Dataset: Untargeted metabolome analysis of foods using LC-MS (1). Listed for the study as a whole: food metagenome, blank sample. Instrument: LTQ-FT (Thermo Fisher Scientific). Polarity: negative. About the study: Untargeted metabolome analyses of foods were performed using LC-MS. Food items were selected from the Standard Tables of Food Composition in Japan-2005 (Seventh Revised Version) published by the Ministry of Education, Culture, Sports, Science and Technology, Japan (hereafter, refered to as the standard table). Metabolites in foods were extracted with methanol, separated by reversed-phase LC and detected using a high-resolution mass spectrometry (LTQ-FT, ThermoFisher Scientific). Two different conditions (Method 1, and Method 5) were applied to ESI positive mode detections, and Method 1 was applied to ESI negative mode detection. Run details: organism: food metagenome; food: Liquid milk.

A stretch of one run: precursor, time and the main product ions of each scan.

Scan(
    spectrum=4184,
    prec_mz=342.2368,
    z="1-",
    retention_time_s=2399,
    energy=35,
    MZ=np.array([115.9438, 225.1205, 229.2870, 262.0430, 298.3172, 299.1318, 314.1118]),
    height=np.array([100, 92, 5, 4, 67, 8, 12])
)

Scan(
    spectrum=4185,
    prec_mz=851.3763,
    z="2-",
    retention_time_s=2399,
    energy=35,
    MZ=np.array([798.1812, 808.1636, 819.8880, 820.7426, 821.6573, 828.0792, 829.2733, 830.1904, 831.0980, 837.0834]),
    height=np.array([19, 13, 11, 14, 17, 12, 8, 100, 13, 14])
)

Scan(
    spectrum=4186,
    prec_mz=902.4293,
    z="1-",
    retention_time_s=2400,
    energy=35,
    MZ=np.array([727.1237, 840.5061, 852.6334, 858.5079, 866.4655, 867.4126, 884.4418, 885.2702]),
    height=np.array([3, 33, 5, 65, 6, 4, 100, 9])
)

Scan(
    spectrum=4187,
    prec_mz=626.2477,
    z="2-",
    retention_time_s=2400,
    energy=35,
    MZ=np.array([470.9670, 520.4271, 568.9705, 577.6024, 585.4510, 942.5383, 1155.3142, 1156.3499, 1173.5188, 1174.5962]),
    height=np.array([16, 14, 8, 100, 9, 7, 13, 33, 45, 15])
)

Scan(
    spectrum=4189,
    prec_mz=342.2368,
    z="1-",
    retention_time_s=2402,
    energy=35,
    MZ=np.array([116.0081, 225.2572, 229.2067, 262.0621, 263.0417, 298.1955, 299.1162, 314.0742]),
    height=np.array([100, 62, 4, 5, 4, 64, 3, 11])
)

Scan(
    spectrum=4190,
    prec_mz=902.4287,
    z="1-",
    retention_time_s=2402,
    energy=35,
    MZ=np.array([552.2203, 753.2548, 839.9018, 840.5313, 858.4460, 884.4142, 885.3560]),
    height=np.array([5, 7, 4, 30, 43, 100, 5])
)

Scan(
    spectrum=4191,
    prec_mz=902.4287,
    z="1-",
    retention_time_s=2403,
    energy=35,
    MZ=np.array([472.3519, 552.2850, 570.5930, 840.3594, 841.5363, 858.4410, 859.4610, 867.6374, 884.4046, 885.4951]),
    height=np.array([5, 9, 9, 35, 31, 71, 32, 7, 100, 73])
)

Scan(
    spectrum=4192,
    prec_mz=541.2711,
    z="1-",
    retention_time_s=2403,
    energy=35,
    MZ=np.array([298.2453, 426.2545, 435.2532, 444.9750, 452.1233, 455.2656, 461.2086, 495.5100, 496.5075]),
    height=np.array([89, 100, 5, 4, 3, 3, 4, 6, 3])
)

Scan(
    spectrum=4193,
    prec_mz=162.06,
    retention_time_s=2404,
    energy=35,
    MZ=np.array([72.0307, 88.9615, 97.9626, 101.9287, 108.1289, 114.0963, 118.0986, 132.9735, 134.0391, 143.8459]),
    height=np.array([7, 9, 15, 21, 10, 11, 13, 15, 18, 100])
)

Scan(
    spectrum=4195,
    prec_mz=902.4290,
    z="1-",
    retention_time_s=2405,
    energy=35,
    MZ=np.array([552.3564, 570.3622, 753.4120, 840.3583, 858.4127, 866.2740, 884.4526]),
    height=np.array([8, 3, 4, 23, 54, 3, 100])
)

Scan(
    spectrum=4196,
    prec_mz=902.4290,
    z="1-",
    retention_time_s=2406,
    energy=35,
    MZ=np.array([727.6957, 753.3638, 823.5827, 840.5331, 841.4336, 858.3810, 859.4512, 866.3876, 884.4119, 885.3474]),
    height=np.array([9, 7, 9, 35, 24, 79, 53, 10, 96, 100])
)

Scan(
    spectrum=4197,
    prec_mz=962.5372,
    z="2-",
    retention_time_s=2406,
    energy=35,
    MZ=np.array([349.3098, 731.8218, 752.6845, 786.9363, 824.4403, 941.6023, 942.4117, 954.3290, 1298.8638, 1299.8004]),
    height=np.array([17, 37, 56, 13, 26, 58, 100, 60, 43, 30])
)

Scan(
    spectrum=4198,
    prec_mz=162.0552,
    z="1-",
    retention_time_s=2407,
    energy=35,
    MZ=np.array([118.9698, 119.9802, 132.0719, 133.8926, 143.8879, 147.1488]),
    height=np.array([4, 66, 12, 52, 100, 4])
)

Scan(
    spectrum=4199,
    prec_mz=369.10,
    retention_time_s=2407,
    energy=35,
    MZ=np.array([323.0937, 350.8939]),
    height=np.array([100, 4])
)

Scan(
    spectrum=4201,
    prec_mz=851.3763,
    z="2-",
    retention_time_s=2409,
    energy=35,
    MZ=np.array([797.7538, 805.6240, 807.6690, 819.6213, 820.7574, 827.3439, 828.1933, 829.4760, 830.2230, 837.1009]),
    height=np.array([34, 14, 23, 34, 39, 12, 17, 94, 100, 18])
)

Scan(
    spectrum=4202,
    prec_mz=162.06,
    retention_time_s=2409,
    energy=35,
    MZ=np.array([100.0914, 114.0145, 119.8862, 133.9845, 143.8457]),
    height=np.array([4, 13, 58, 12, 100])
)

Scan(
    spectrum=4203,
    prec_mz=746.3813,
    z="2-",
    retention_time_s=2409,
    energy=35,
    MZ=np.array([339.3459, 567.3901, 625.7418, 659.6411, 728.9276, 729.5490, 737.8226, 1118.5408, 1135.5070, 1136.7128]),
    height=np.array([87, 73, 34, 100, 76, 98, 38, 57, 89, 82])
)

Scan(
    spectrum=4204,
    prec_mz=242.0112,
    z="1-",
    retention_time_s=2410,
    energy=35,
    MZ=np.array([162.0123, 163.0521]),
    height=np.array([35, 100])
)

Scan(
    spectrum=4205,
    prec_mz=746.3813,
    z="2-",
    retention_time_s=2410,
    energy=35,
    MZ=np.array([339.3151, 567.6147, 625.5541, 659.6442, 729.0969, 737.6909, 738.5125, 1118.5974, 1135.6384, 1136.6558]),
    height=np.array([49, 96, 27, 60, 100, 33, 26, 22, 85, 26])
)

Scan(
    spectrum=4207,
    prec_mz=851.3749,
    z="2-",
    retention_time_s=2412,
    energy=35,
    MZ=np.array([797.5901, 798.6938, 807.5872, 814.7849, 819.5738, 820.5828, 827.7455, 829.6750, 833.6295, 836.6299]),
    height=np.array([14, 7, 17, 10, 14, 18, 10, 100, 12, 16])
)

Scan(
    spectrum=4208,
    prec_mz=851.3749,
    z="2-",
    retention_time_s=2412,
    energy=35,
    MZ=np.array([797.7204, 805.2847, 807.6537, 814.6851, 819.5679, 820.7658, 827.6653, 829.4245, 830.1220, 836.7588]),
    height=np.array([26, 12, 33, 11, 38, 33, 16, 100, 89, 30])
)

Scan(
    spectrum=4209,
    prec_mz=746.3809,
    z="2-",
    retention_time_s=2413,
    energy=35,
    MZ=np.array([339.3376, 558.5342, 567.5388, 617.2075, 659.3427, 728.8051, 948.6357, 1118.6245, 1135.6180, 1136.5830]),
    height=np.array([54, 36, 100, 25, 49, 73, 23, 49, 95, 46])
)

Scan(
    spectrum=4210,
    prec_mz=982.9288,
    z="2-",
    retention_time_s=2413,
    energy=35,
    MZ=np.array([792.3939, 868.9832, 878.0695, 937.0277, 949.8845, 959.0115, 965.0410, 967.9941, 1089.6898, 1107.6555]),
    height=np.array([6, 10, 4, 7, 23, 100, 66, 22, 4, 14])
)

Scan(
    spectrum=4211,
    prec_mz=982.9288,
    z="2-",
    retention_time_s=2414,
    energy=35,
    MZ=np.array([792.7103, 950.2783, 952.1418, 955.7832, 959.1495, 965.1431, 965.8955, 968.2460, 1027.4249, 1107.3849]),
    height=np.array([5, 27, 6, 5, 100, 62, 8, 22, 5, 10])
)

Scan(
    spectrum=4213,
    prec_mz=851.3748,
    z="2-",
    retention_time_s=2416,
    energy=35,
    MZ=np.array([797.8132, 807.7029, 814.6380, 819.6204, 820.3823, 821.1586, 828.3286, 829.7163, 830.5636, 836.6505]),
    height=np.array([15, 26, 21, 14, 17, 14, 10, 100, 15, 21])
)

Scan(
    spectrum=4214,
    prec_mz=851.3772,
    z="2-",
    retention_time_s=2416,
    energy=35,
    MZ=np.array([797.6384, 807.4340, 808.1191, 819.5555, 820.7454, 827.4654, 829.4655, 830.0915, 833.7036, 836.3680]),
    height=np.array([35, 15, 14, 22, 30, 14, 100, 63, 15, 16])
)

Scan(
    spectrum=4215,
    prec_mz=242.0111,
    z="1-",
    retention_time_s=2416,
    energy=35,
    MZ=np.array([162.0490, 163.0119]),
    height=np.array([37, 100])
)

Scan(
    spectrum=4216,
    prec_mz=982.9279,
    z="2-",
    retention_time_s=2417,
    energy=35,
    MZ=np.array([617.7411, 896.4017, 945.9509, 949.7366, 950.4061, 959.2677, 965.2771, 968.2600, 1027.2450, 1107.4788]),
    height=np.array([6, 10, 9, 8, 20, 97, 100, 33, 9, 12])
)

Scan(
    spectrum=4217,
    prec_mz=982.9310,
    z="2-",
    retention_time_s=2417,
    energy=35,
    MZ=np.array([690.3934, 840.5640, 853.9437, 949.9410, 958.9752, 959.5865, 964.9602, 968.2697, 1027.6619, 1107.7975]),
    height=np.array([15, 9, 9, 37, 100, 38, 90, 62, 10, 10])
)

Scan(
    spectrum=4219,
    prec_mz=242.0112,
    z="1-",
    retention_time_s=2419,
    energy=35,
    MZ=np.array([161.9662]),
    height=np.array([100])
)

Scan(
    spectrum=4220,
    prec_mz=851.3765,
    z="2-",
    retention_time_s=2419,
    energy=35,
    MZ=np.array([797.6172, 807.4271, 808.0324, 814.4211, 819.5251, 820.5555, 829.4625, 830.1032, 833.7415, 836.3859]),
    height=np.array([11, 32, 17, 11, 27, 13, 100, 47, 12, 24])
)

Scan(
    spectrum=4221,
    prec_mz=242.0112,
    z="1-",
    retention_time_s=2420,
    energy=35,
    MZ=np.array([162.0181, 162.9865]),
    height=np.array([29, 100])
)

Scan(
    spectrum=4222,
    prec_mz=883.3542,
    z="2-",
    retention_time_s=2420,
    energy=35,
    MZ=np.array([542.2316, 822.5638, 828.3428, 844.6225, 850.7327, 851.6518, 861.3223, 862.1094, 866.6820, 868.6419]),
    height=np.array([46, 46, 28, 23, 100, 25, 40, 39, 39, 71])
)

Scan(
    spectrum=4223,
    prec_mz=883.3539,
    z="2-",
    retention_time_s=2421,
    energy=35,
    MZ=np.array([542.2804, 822.7795, 828.5300, 841.7518, 844.4792, 850.7028, 857.5818, 861.4146, 866.1163, 1224.4783]),
    height=np.array([33, 39, 31, 36, 39, 100, 21, 33, 72, 29])
)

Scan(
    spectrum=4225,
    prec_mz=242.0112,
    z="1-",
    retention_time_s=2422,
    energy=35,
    MZ=np.array([162.0030]),
    height=np.array([100])
)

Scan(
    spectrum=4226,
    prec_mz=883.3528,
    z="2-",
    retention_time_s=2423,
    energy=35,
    MZ=np.array([542.3408, 791.5378, 822.7245, 828.5394, 844.4988, 850.4103, 851.1039, 861.7330, 866.6979, 868.7798]),
    height=np.array([77, 46, 42, 54, 48, 88, 95, 100, 78, 58])
)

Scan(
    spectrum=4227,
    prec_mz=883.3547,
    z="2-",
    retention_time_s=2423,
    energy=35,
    MZ=np.array([542.2746, 807.6854, 844.4695, 850.4662, 851.0790, 861.3212, 865.9153, 868.4544, 1224.2904, 1225.4319]),
    height=np.array([66, 61, 39, 100, 72, 48, 43, 41, 40, 38])
)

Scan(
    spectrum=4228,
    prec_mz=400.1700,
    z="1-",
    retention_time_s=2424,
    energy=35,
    MZ=np.array([340.2343]),
    height=np.array([100])
)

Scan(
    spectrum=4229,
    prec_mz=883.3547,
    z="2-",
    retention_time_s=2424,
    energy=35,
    MZ=np.array([542.2930, 807.0174, 828.8663, 835.7537, 850.7089, 851.5549, 852.7847, 861.2386, 862.0956, 869.1033]),
    height=np.array([33, 25, 33, 27, 100, 36, 31, 25, 29, 30])
)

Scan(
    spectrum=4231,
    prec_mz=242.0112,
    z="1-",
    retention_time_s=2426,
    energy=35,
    MZ=np.array([161.9996]),
    height=np.array([100])
)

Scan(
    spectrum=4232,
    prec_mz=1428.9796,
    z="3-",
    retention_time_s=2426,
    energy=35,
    MZ=np.array([1246.0645, 1254.9878, 1374.3315, 1401.5005, 1405.6710, 1407.2554, 1411.5109, 1413.3021, 1654.5790, 1663.6837]),
    height=np.array([9, 8, 15, 12, 18, 55, 100, 30, 18, 9])
)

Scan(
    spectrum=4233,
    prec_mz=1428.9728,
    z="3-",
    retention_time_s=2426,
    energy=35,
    MZ=np.array([1255.3967, 1374.6674, 1406.0548, 1407.6282, 1411.5128, 1412.1204, 1413.5327, 1654.6476, 1655.2784, 1689.2814]),
    height=np.array([20, 8, 17, 100, 81, 54, 47, 21, 10, 8])
)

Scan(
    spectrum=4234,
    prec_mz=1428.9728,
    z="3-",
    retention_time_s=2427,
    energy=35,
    MZ=np.array([1246.7285, 1255.1409, 1401.3854, 1405.4033, 1407.3983, 1411.3972, 1412.2382, 1413.2557, 1654.5157, 1740.7737]),
    height=np.array([6, 17, 13, 10, 43, 100, 6, 9, 19, 12])
)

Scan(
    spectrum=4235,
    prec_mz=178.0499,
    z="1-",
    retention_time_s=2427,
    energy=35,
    MZ=np.array([134.0424]),
    height=np.array([100])
)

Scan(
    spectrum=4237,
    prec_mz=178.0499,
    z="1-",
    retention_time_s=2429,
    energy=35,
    MZ=np.array([133.9407]),
    height=np.array([100])
)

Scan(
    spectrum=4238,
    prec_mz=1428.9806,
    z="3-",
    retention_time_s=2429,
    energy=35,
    MZ=np.array([1246.3984, 1255.5276, 1374.2668, 1401.4983, 1405.5024, 1407.4349, 1411.5140, 1413.3230, 1654.5802, 1740.7546]),
    height=np.array([14, 14, 10, 9, 9, 60, 100, 36, 26, 9])
)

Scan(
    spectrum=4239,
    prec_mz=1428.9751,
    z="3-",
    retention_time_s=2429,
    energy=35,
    MZ=np.array([1255.3022, 1374.2642, 1401.6978, 1407.5459, 1411.6863, 1413.4451, 1654.5503, 1655.2638, 1663.6791, 1934.7076]),
    height=np.array([12, 10, 18, 58, 100, 22, 16, 8, 7, 21])
)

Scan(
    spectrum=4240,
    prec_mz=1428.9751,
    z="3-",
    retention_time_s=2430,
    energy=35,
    MZ=np.array([1246.3000, 1255.3750, 1368.2330, 1374.1853, 1405.1920, 1407.2103, 1411.3026, 1413.2551, 1654.0867, 1740.5765]),
    height=np.array([12, 20, 8, 9, 15, 53, 100, 29, 11, 8])
)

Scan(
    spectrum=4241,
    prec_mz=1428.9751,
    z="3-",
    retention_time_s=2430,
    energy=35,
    MZ=np.array([1246.6575, 1255.4622, 1374.6877, 1401.9545, 1407.5101, 1408.2219, 1411.9138, 1413.7013, 1654.8793, 1664.0775]),
    height=np.array([10, 14, 10, 14, 36, 30, 100, 33, 18, 11])
)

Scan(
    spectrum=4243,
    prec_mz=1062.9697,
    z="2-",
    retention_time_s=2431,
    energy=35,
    MZ=np.array([752.3846, 916.0499, 965.2229, 988.5786, 1005.1108, 1005.7303, 1006.6836, 1014.2753, 1022.4365, 1039.4751]),
    height=np.array([5, 5, 3, 5, 10, 28, 3, 100, 12, 4])
)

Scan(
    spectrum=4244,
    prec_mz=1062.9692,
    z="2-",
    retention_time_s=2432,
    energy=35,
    MZ=np.array([752.5515, 916.1305, 965.0820, 988.7295, 1005.0117, 1005.7168, 1014.0754, 1022.4351, 1039.5471, 1146.5239]),
    height=np.array([6, 6, 4, 7, 16, 30, 100, 17, 6, 3])
)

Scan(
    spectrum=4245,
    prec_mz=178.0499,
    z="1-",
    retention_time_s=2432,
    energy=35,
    MZ=np.array([133.9536]),
    height=np.array([100])
)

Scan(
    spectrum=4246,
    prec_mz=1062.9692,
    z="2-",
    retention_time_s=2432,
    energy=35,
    MZ=np.array([752.4734, 965.3796, 988.5728, 1005.4965, 1006.3118, 1014.0881, 1014.8156, 1022.3660, 1023.4846, 1039.4968]),
    height=np.array([8, 6, 9, 37, 31, 82, 100, 18, 8, 6])
)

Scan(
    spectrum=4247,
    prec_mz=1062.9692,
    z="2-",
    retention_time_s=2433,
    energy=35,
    MZ=np.array([752.4552, 965.6731, 988.6505, 989.5637, 1005.8577, 1006.6730, 1014.8114, 1022.4060, 1023.4562, 1918.7722]),
    height=np.array([3, 4, 3, 3, 26, 13, 100, 6, 7, 3])
)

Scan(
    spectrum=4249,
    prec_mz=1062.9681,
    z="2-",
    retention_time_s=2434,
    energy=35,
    MZ=np.array([752.5101, 916.2219, 988.6057, 1004.9679, 1005.8240, 1014.2827, 1022.5176, 1023.4861, 1039.5665, 1275.5950]),
    height=np.array([5, 5, 5, 8, 36, 100, 11, 3, 4, 3])
)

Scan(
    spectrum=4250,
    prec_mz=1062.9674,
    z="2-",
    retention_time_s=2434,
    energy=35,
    MZ=np.array([752.5056, 915.9907, 965.0533, 988.6580, 1004.9792, 1005.6234, 1014.0786, 1022.4572, 1039.4644]),
    height=np.array([7, 6, 4, 7, 14, 32, 100, 15, 7])
)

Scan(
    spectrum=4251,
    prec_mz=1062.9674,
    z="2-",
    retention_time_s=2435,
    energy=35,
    MZ=np.array([752.4758, 916.3439, 988.5913, 1004.9316, 1005.7594, 1006.7034, 1014.0747, 1014.7235, 1022.4106, 1023.4918]),
    height=np.array([10, 8, 9, 13, 59, 13, 92, 100, 20, 9])
)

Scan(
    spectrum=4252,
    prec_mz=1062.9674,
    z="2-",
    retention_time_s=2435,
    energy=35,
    MZ=np.array([916.6489, 965.6014, 988.5591, 989.6255, 1005.9413, 1006.7157, 1014.5503, 1015.2434, 1022.4611, 1023.4608]),
    height=np.array([6, 7, 5, 6, 42, 17, 100, 58, 10, 12])
)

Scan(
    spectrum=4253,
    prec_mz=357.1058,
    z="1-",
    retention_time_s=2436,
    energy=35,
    MZ=np.array([177.9964]),
    height=np.array([100])
)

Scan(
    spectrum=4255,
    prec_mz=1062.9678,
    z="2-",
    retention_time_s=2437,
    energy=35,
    MZ=np.array([752.4934, 916.1995, 965.3137, 988.5295, 1005.0364, 1005.7719, 1014.2539, 1022.4390, 1023.4713, 1039.4885]),
    height=np.array([6, 5, 5, 5, 10, 28, 100, 11, 3, 5])
)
